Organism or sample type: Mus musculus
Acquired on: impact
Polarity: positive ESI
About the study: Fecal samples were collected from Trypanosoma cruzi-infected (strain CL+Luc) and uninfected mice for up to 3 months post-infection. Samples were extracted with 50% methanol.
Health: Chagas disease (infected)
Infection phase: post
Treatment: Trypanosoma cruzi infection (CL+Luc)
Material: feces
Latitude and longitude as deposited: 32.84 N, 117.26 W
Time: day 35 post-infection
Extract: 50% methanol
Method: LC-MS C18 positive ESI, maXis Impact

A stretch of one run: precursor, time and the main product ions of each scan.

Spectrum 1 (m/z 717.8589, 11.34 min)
117.0964	79
175.1372	55
380.2500	56
389.2540	67
402.2623	72
409.2719	67
431.2838	100
433.2785	62
438.2903	81
447.2954	77
460.3045	90
467.3129	68
489.3246	80
496.3328	53
505.3356	69
518.3438	59
549.3610	54
563.3781	67
607.4037	55
621.4203	65
665.4474	63
679.4635	68

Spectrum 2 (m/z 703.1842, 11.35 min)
117.0962	57
175.1373	44
351.2284	32
380.2491	62
389.2548	71
409.2700	74
409.7726	41
438.2917	100
438.7940	46
447.2955	94
467.3121	86
467.8141	36
496.3330	71
496.8333	34
505.3363	67
525.3528	52
554.3762	45
563.3787	70
621.4205	74
679.4630	81
700.2260	33
701.4825	49

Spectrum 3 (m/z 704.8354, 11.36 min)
117.0960	66
175.1366	49
186.1290	36
371.2444	33
380.2498	54
389.2535	77
409.2707	77
409.7712	35
438.2903	89
438.7928	43
447.2958	96
467.3119	87
467.8135	41
496.3329	72
496.8352	44
505.3381	84
525.3534	64
554.3752	41
563.3772	77
621.4204	82
679.4604	100
680.4655	40

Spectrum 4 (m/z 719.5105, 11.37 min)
117.0964	100
175.1377	63
380.2499	63
402.2617	78
409.2705	77
431.2822	85
433.2783	73
438.2899	68
447.2954	95
460.3030	94
467.3118	77
489.3229	74
491.3203	66
496.3307	68
505.3364	77
518.3472	65
547.3657	60
563.3778	77
607.4051	72
621.4197	73
665.4460	74
679.4636	97

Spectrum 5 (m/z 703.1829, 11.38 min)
117.0966	53
175.1374	46
380.2488	65
389.2530	71
409.2696	81
409.7713	32
438.2907	100
438.7918	44
447.2954	88
467.3122	84
467.8134	36
496.3318	74
496.8340	36
505.3357	75
525.3546	52
554.3740	42
563.3785	63
621.4190	73
679.4625	84
699.9675	33
700.2171	41
700.4675	31

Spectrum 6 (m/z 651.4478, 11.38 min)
115.0790	56
117.0960	57
133.0924	100
175.1379	56
395.2552	72
417.2683	53
460.3031	72
475.3152	54
489.3228	89
496.3348	59
505.3316	78
518.3473	91
526.3528	55
548.3558	53
562.3720	74
563.3746	56
583.4001	63
648.1137	65
648.4275	89
648.9338	71
649.4346	82
651.4460	92

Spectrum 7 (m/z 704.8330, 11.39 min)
117.0960	66
175.1368	53
380.2479	58
389.2530	70
409.2693	80
409.7705	35
438.2906	91
438.7920	44
447.2940	97
467.3102	81
467.8119	40
496.3304	75
496.8327	40
505.3351	80
525.3518	53
525.8530	35
554.3730	38
563.3774	81
583.3947	33
621.4186	84
679.4602	100
680.4630	37

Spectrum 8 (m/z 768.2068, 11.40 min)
117.0958	99
157.1255	58
175.1380	100
233.1772	52
388.2457	55
389.2526	52
417.2671	64
438.2875	52
446.2872	76
447.2932	81
475.3073	54
496.3315	64
504.3296	66
505.3355	75
562.3684	71
563.3740	72
621.4147	70
679.4598	73
720.8231	50
721.1627	52
737.5024	69
765.1894	54

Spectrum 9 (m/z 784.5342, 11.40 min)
99.0860	3
117.0955	5
157.1281	5
175.1370	3
409.2678	4
410.2620	4
438.2885	5
439.2812	5
447.2924	4
467.3075	4
468.3007	6
496.3282	4
497.3230	4
505.3327	4
526.3427	5
526.8450	3
563.3753	4
584.3861	4
621.4196	4
737.4997	3
739.4843	4
784.5349	100

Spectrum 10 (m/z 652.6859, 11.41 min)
117.0960	3
133.0906	4
380.2466	4
402.2626	4
409.2673	5
419.2622	3
431.2820	3
438.2915	5
447.2908	4
453.2916	4
460.3014	6
467.3136	6
496.3328	6
504.3246	3
518.3366	4
525.3495	4
533.3553	3
547.3627	4
554.3771	4
555.3621	3
649.4351	5
652.6870	100

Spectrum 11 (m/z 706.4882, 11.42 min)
117.0965	4
175.1379	3
351.2290	3
380.2500	5
389.2538	5
409.2708	7
409.7723	3
438.2913	8
438.7929	4
447.2963	7
467.3119	8
467.8137	4
496.3325	7
496.8344	4
505.3369	6
525.3532	5
525.8561	3
554.3748	4
563.3790	5
621.4212	6
679.4620	8
706.4880	100

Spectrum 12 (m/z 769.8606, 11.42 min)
117.0963	6
157.1280	4
175.1384	4
388.2476	3
389.2542	3
409.2716	3
417.2678	4
438.2925	4
446.2904	4
447.2954	3
467.3136	3
475.3088	5
496.3363	3
504.3301	4
505.3338	4
533.3514	4
562.3696	4
591.3910	3
621.4225	3
679.4615	3
737.5070	3
769.8627	100

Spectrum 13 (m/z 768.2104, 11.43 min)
117.0962	100
157.1284	50
175.1380	83
186.1290	48
389.2545	52
405.2480	51
409.2732	62
417.2680	65
438.2934	59
446.2871	49
447.2943	63
467.3086	49
475.3112	66
505.3386	75
533.3549	74
562.3727	62
563.3809	62
621.4177	64
679.4618	51
695.4562	49
737.5101	64
753.4969	49

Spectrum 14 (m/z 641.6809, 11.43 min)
117.0968	3
133.0910	3
157.1252	3
344.2215	3
409.2770	3
417.2692	3
431.2822	3
438.2952	3
447.2942	3
467.3124	3
489.3231	4
490.3134	3
504.3346	4
511.3388	3
534.3412	3
547.3758	3
548.3613	4
555.3678	3
563.3643	3
605.4037	3
635.4216	3
641.6829	100

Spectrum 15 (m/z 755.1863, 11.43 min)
117.0970	5
175.1382	4
380.2510	4
395.2551	4
409.2726	4
419.2628	3
424.2760	5
447.2972	5
453.2959	5
467.3119	6
482.3176	5
496.3343	4
505.3385	4
511.3351	4
563.3764	4
621.4195	5
679.4658	4
706.1539	8
706.4892	7
706.8221	5
737.5030	3
755.1870	100

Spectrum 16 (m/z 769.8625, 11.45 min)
117.0962	4
175.1375	3
388.2473	3
389.2540	3
405.2478	3
409.2719	4
417.2668	3
438.2886	4
446.2882	4
447.2966	4
467.3128	3
475.3097	5
496.3319	3
504.3298	4
505.3387	3
533.3481	3
563.3826	2
621.4185	3
679.4584	3
737.5007	4
753.4972	3
769.8620	100

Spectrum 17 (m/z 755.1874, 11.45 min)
117.0969	5
380.2493	4
395.2575	3
409.2674	3
419.2633	3
424.2755	4
438.2910	5
447.2945	4
453.2974	5
477.3059	3
482.3165	6
505.3378	3
511.3386	5
540.3627	3
569.3793	3
679.4650	3
706.1550	6
706.4868	6
706.8248	6
709.4724	3
737.5023	4
755.1863	100

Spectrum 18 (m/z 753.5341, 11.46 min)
117.0959	63
157.1281	43
175.1378	49
409.2681	42
419.2649	44
424.2751	47
438.2908	41
447.2946	48
453.2973	62
467.3160	46
477.3039	42
482.3168	60
505.3381	46
511.3400	50
535.3480	44
563.3774	41
679.4630	53
706.1536	78
706.4857	100
706.8235	51
709.4718	45
737.5012	48

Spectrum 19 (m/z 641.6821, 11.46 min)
117.0970	4
349.1883	3
388.2456	3
402.2618	4
409.2726	3
431.2867	3
438.2959	5
438.7932	4
447.2892	5
467.3123	5
476.2990	4
489.3196	3
496.3316	3
511.3374	3
525.3513	4
547.3719	3
554.3771	4
581.3533	3
583.4001	3
621.4080	4
639.3918	3
641.6818	100

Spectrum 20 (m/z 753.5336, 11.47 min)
117.0966	100
157.1259	47
175.1378	53
389.2541	53
409.2717	57
419.2635	47
424.2740	69
438.2902	55
447.2955	62
453.2960	72
467.3100	50
482.3162	62
505.3369	62
511.3373	65
563.3788	66
569.3803	48
679.4611	53
706.1522	79
706.4875	96
706.8253	69
709.4746	52
737.5025	61

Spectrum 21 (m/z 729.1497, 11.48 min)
706.1544	99
706.4882	100
706.8236	62
707.1591	41
707.4890	14
707.8284	6
711.4797	3
725.4998	22
725.8365	29
726.1665	24
726.5012	12
726.8376	4
727.4746	4

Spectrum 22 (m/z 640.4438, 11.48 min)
117.0946	60
133.0903	78
175.1398	61
380.2485	53
431.2826	77
438.2895	79
447.2856	71
453.2997	87
467.3071	68
475.3137	52
482.3137	60
496.3376	100
496.8378	63
518.3496	69
519.3392	55
525.3532	81
554.3705	71
563.3755	58
576.3832	54
581.3509	68
583.3879	70
621.4153	52

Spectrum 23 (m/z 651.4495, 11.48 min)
115.0794	66
117.0962	100
133.0899	71
226.9519	73
380.2523	69
393.2166	67
417.2678	75
438.2910	69
438.7944	54
447.2937	71
467.3165	57
496.3256	88
518.3431	55
525.3581	85
554.3761	67
556.8594	55
583.3948	58
583.9000	80
585.8746	60
614.3980	70
625.3811	80
648.4384	78

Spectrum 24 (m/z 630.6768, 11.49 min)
117.0963	3
158.9701	4
226.9552	8
313.1980	3
402.2581	4
409.2706	3
409.7757	3
410.2556	3
417.2667	3
438.2849	3
454.2918	3
460.3066	3
461.2968	3
467.3053	4
467.8102	3
496.3335	4
518.3464	3
525.3508	3
554.3729	3
583.3865	3
628.9124	3
630.6758	100

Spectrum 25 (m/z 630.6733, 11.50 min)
117.0959	3
133.0901	3
158.9686	3
226.9550	7
380.2479	4
409.2689	3
438.2910	5
447.2877	3
467.3087	3
467.8075	3
489.8248	4
496.3292	3
496.8391	3
497.3245	3
511.3330	3
512.3298	5
518.3451	4
541.3471	3
547.3678	3
555.3727	3
621.4184	3
630.6752	100

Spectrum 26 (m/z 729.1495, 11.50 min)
706.1533	88
706.4864	100
706.8208	66
707.1550	35
707.4885	13
707.8257	6
725.4980	45
725.8337	62
726.1693	48
726.5027	26
726.8378	12
727.1668	3
727.4761	7

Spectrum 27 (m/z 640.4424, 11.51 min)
87.0524	50
133.0914	44
157.1069	43
175.1368	48
351.2249	55
389.2435	70
409.2708	58
431.2788	43
438.2880	100
447.2876	90
465.2726	48
467.3134	93
467.8154	45
489.3237	42
496.3376	60
496.8326	81
505.3182	71
525.3559	53
554.3735	65
563.3699	44
581.3484	48
621.4119	44

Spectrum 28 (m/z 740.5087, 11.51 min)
117.0963	7
157.1277	4
175.1369	5
402.2584	7
409.2724	4
431.2818	6
438.2917	5
447.2955	6
460.3048	5
467.3116	4
489.3229	5
491.3240	5
496.3317	6
518.3488	5
621.4174	5
665.4440	4
679.4605	4
720.8240	8
721.1627	8
721.4945	7
737.5000	6
740.5087	100

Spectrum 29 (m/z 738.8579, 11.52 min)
117.0969	49
157.1272	33
389.2503	33
431.2818	33
433.2780	31
438.2916	54
447.2966	47
460.3045	39
467.3128	34
489.3224	30
491.3196	31
496.3316	33
505.3358	34
525.3550	34
621.4172	37
679.4621	41
721.1638	36
735.5027	55
735.8384	100
736.1730	52
736.4983	58
736.7402	35

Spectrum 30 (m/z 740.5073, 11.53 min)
117.0962	4
175.1371	5
389.2530	4
402.2594	4
409.2695	5
431.2829	6
438.2899	6
447.2944	5
460.3010	5
467.3128	5
489.3233	5
496.3307	4
505.3358	4
518.3452	4
563.3752	4
621.4202	4
679.4595	5
720.8290	4
721.1606	5
723.4837	4
737.5011	6
740.5083	100
